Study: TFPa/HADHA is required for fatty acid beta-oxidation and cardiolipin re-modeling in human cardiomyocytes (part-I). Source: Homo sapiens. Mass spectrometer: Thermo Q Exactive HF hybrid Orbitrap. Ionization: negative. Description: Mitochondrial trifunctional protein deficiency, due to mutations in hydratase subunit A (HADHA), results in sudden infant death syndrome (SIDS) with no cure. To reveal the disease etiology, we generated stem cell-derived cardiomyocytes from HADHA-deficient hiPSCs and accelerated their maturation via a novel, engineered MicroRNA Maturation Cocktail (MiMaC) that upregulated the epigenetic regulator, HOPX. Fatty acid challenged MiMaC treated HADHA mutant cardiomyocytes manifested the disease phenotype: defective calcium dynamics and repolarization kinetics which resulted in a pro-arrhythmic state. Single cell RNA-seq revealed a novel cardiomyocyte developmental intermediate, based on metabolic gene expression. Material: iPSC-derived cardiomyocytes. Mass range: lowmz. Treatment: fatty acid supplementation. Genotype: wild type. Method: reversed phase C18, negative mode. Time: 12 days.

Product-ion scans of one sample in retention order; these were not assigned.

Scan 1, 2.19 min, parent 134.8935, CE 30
Large:
134.894
Small:
89.182	99.925

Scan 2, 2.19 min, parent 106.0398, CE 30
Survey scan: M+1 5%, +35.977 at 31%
Large:
106.040
Small:
73.873	90.279

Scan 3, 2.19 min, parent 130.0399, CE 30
Large:
130.040
Medium:
89.013	106.165

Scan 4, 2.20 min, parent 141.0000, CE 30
Large:
141.019	141.045

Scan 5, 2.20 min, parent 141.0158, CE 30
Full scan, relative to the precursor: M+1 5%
Large:
114.009	141.019

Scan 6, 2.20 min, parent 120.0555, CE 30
Large:
120.056
Small:
79.029

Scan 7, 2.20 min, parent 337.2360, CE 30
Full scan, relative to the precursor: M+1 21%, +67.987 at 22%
Large:
255.233
Medium:
337.236

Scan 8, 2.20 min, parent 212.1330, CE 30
Large:
146.096	148.112
Medium:
92.049	136.043	141.001	156.011
Small:
134.027

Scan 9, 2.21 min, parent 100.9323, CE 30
Large:
99.925	100.932
Small:
100.960	100.966

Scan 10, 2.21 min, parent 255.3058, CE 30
Large:
255.233
Small:
255.151	255.284	255.297

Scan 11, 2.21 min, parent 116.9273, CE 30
Large:
116.927
Medium:
99.925
Small:
90.008

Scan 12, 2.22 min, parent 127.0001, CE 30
Large:
97.729

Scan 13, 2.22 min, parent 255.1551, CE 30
Large:
255.233
Small:
255.168	255.317

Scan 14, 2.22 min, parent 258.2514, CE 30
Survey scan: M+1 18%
Large:
258.252
Small:
258.186	258.316

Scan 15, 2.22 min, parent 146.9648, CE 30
Large:
86.501	100.813

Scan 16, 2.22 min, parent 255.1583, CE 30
Large:
214.939

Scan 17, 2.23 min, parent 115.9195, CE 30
Large:
115.920
Medium:
89.013	99.925

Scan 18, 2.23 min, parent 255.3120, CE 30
Large:
255.233
Small:
255.153	255.168	255.284	255.296

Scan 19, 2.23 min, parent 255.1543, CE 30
Large:
255.233
Small:
255.168

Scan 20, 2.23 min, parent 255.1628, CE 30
Large:
255.233
Small:
255.170	255.182	255.283	255.297	255.314

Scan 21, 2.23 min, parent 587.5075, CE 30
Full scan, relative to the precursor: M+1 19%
Large:
255.233
Small:
85.927	255.202	255.264

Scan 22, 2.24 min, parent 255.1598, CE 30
Large:
255.233
Small:
255.171	255.182	255.283	255.298

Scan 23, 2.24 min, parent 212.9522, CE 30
Large:
147.100	149.116
Medium:
92.049	93.053	136.043	141.001	142.004	157.015
Small:
148.112	156.011

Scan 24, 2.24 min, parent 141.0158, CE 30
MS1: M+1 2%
Large:
70.666	74.650	98.024	141.020
Medium:
70.385

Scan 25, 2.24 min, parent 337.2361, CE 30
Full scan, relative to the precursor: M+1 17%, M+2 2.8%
Large:
255.233
Medium:
337.236

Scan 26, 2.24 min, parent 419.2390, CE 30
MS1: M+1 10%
Large:
255.233	337.236
Medium:
141.016
Small:
99.006	134.127	141.052	235.194	255.210	255.743	337.276

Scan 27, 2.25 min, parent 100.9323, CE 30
Large:
99.925	100.932
Small:
100.967

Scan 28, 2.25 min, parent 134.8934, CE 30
Large:
134.894
Small:
80.134	83.107

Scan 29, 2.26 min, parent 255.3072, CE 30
Large:
255.233
Small:
255.152	255.284	255.296

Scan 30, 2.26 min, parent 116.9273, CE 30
Large:
116.927
Medium:
99.925
Small:
90.008

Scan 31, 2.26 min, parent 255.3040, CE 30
Large:
255.233
Small:
255.152	255.169	255.283	255.296

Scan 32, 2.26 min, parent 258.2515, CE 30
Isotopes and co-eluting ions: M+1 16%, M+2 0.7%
Large:
258.252
Small:
214.928

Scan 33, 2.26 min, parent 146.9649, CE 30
Large:
71.881	81.945	84.892	107.845	118.154	121.021	128.137	130.077	130.126	132.136

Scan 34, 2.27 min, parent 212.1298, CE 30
Large:
146.097	148.112
Medium:
92.049	136.043	141.000	156.011

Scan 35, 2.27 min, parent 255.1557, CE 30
Large:
255.233
Small:
255.168

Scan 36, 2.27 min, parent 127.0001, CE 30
Large:
94.827	96.299	97.875	109.640

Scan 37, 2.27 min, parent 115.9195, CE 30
Large:
89.013	115.920
Medium:
99.924

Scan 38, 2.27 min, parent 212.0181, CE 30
Large:
146.096	148.112
Medium:
92.049	136.043	141.000	156.011
Small:
212.014

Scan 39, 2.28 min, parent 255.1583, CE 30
Large:
255.233
Small:
255.150	255.284	255.297

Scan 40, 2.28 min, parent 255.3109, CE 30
Large:
255.233
Small:
255.153	255.168	255.295

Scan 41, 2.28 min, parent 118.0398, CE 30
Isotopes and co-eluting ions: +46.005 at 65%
Large:
91.029	100.925	118.040

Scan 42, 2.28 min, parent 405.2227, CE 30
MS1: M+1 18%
Large:
405.222
Medium:
390.200
Small:
80.964	115.920	127.000	221.899	255.231	323.220	337.238	385.345

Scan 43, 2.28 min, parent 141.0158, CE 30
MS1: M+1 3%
Large:
141.020
Medium:
103.151

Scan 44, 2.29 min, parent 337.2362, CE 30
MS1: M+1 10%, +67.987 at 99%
Large:
255.233
Medium:
337.237
Small:
255.202

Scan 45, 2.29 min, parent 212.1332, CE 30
Large:
146.097	148.112
Medium:
92.049	136.043	141.000	156.012

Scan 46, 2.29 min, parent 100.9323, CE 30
Large:
99.925	100.932
Small:
100.967

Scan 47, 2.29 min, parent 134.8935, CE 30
Large:
134.894
Small:
97.233	99.924

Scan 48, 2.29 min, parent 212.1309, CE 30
Large:
146.097	148.112
Medium:
92.049	136.043	141.001	156.011
Small:
134.027

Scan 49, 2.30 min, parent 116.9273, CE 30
Large:
116.927
Medium:
99.925
Small:
90.009

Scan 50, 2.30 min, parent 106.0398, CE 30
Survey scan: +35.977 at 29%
Large:
106.040
Small:
75.492	84.052

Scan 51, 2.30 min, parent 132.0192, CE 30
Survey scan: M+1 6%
Large:
77.013	91.029
Medium:
106.476	121.467

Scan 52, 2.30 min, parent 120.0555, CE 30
Large:
120.056
Small:
76.065	76.891	92.007	106.887

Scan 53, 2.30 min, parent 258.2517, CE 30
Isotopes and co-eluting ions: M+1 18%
Large:
258.252
Small:
217.722

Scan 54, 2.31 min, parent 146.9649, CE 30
Large:
88.869	94.327	105.622	133.913

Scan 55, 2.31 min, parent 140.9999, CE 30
Large:
72.743	73.844	129.727

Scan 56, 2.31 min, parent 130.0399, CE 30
Large:
130.040
Medium:
89.013

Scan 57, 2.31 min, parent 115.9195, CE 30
Large:
89.013	115.920
Medium:
99.924

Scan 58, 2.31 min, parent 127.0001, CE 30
Large:
83.877

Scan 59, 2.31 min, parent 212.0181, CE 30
Large:
146.097	148.112
Medium:
92.049	136.043	141.000	156.012
Small:
134.027	212.015

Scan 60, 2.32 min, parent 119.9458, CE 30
Large:
105.003

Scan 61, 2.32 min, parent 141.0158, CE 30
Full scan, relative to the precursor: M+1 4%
Large:
74.362	89.649	104.423	104.569

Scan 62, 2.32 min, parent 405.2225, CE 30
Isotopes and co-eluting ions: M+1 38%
Large:
405.223
Medium:
390.199
Small:
132.980	240.964	323.164

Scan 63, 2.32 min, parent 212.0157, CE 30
Large:
146.097	148.112
Medium:
92.049	136.043	141.000	156.012
Small:
134.027

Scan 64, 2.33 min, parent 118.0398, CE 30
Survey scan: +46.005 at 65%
Large:
91.029	100.925	118.040

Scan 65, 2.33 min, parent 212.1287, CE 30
Large:
146.097	148.112
Medium:
92.049	136.043	141.000	156.011

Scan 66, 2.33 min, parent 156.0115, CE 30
Large:
156.012
Medium:
92.049
Small:
111.903	127.165	128.024	129.045

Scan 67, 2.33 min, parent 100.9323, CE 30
Large:
99.924	100.932
Small:
100.966

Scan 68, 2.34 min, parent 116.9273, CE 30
Large:
116.927
Medium:
99.925
Small:
90.008

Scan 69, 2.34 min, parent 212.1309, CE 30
Large:
146.096	148.112
Medium:
92.049	136.043	141.000	156.011
Small:
134.027	212.133

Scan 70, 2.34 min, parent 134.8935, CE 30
Large:
134.894
Small:
79.604	84.035	95.831

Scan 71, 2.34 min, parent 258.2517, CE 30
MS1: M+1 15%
Large:
258.252
Small:
117.082	170.793	202.224	220.234	220.256

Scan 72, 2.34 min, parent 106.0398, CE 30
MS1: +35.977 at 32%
Large:
106.040
Small:
93.677	99.537

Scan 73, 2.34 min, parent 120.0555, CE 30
Large:
120.055
Small:
114.038

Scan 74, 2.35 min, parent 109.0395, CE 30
Large:
82.028	109.040
Medium:
80.212	87.617	88.995

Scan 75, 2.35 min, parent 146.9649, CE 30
Large:
81.877	107.942	133.323

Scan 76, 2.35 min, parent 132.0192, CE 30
Large:
77.013	91.029

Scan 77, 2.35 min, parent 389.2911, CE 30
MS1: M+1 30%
Large:
218.008	224.933
Medium:
183.952	204.854	311.211	372.747

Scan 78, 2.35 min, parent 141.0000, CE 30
Large:
129.255

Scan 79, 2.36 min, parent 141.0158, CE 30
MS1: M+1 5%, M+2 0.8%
Large:
77.576	97.438	99.643	128.624

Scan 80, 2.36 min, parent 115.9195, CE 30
Large:
89.013	115.919
Medium:
99.925

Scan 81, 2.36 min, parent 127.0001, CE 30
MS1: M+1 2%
Large:
70.085	76.543	79.377	80.007	116.780

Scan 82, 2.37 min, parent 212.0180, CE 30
Large:
146.097	148.112
Medium:
92.049	136.043	141.000	156.011
Small:
134.027

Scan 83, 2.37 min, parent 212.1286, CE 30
Large:
146.096	148.112
Medium:
92.049	136.043	141.001	156.011
Small:
134.027

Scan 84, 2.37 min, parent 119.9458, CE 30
Large:
79.029

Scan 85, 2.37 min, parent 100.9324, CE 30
Large:
99.925	100.932
Small:
100.966

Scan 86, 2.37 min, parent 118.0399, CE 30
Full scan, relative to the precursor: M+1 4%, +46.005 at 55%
Large:
91.029	100.925	118.040
Small:
91.915

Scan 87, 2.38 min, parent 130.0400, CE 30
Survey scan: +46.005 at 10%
Large:
130.040
Medium:
72.360	89.014
Small:
95.455

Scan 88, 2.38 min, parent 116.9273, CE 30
Large:
116.927
Medium:
99.925
Small:
90.008

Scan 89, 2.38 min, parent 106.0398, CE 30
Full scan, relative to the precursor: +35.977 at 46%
Large:
106.040
Small:
74.639	82.639	90.741

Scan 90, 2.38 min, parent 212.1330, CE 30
Large:
146.097	148.112
Medium:
92.049	136.043	141.000	156.012

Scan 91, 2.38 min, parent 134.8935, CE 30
Large:
134.894
Small:
94.854	116.179	124.510

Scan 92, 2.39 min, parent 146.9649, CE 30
Large:
96.738	131.750

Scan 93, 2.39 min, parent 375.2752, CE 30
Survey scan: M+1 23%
Large:
291.091	359.154
Small:
159.083	217.901	219.202	293.180

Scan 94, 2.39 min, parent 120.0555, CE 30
Large:
120.055
Small:
100.906	116.968

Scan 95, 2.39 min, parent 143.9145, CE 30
Large:
99.924
Small:
141.121	143.915

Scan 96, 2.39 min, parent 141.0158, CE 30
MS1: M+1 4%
Large:
141.019
Medium:
86.667	122.520

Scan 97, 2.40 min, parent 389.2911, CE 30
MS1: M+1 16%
Large:
118.968	140.848	224.935	293.002	331.262

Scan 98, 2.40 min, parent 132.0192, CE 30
Large:
77.013	91.029
Medium:
88.379

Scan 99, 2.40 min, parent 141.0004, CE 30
Large:
73.653	89.776	114.008

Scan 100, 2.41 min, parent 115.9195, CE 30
Large:
115.919
Medium:
89.013	99.925

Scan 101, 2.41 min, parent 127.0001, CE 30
Large:
71.989	87.263	103.601

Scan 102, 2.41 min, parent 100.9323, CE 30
Large:
99.925	100.932
Small:
100.911

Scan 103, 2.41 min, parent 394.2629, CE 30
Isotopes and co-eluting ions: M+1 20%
Large:
215.056
Medium:
77.128	101.603	265.290	267.525

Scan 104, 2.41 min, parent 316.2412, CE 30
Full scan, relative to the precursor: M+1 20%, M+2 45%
Large:
184.043
Medium:
150.711	169.726

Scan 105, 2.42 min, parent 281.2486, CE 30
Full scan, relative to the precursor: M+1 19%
Large:
281.249
Small:
281.173	281.306	281.321

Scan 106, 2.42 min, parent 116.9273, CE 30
Large:
116.927
Medium:
99.925

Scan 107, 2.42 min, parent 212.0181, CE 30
Large:
146.097	148.112
Medium:
92.049	136.043	141.000	156.012
Small:
212.016

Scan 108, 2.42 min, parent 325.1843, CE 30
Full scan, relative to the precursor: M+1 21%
Large:
325.184
Small:
161.010	183.011

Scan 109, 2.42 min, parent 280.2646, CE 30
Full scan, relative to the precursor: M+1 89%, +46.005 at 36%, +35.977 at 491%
Large:
280.265
Small:
176.815	211.952	218.792

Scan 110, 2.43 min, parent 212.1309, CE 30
Large:
146.097	148.112
Medium:
92.049	136.043	141.000	156.012

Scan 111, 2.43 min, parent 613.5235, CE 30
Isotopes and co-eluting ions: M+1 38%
Large:
281.249
Small:
281.221

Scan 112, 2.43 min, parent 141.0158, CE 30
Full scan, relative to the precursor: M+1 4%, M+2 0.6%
Large:
100.690	128.720

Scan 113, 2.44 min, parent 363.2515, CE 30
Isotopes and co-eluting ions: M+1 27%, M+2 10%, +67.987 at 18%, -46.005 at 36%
Large:
281.249
Medium:
363.252
Small:
116.971	218.106

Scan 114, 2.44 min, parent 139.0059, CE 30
Large:
96.959	139.006
Small:
102.946	106.087

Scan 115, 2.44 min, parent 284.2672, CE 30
Large:
284.267
Small:
178.910	220.744

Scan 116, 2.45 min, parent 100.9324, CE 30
Large:
99.925	100.932

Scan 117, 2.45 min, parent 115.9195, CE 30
Large:
115.919
Medium:
89.013	99.925

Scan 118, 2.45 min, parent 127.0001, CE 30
Large:
73.576
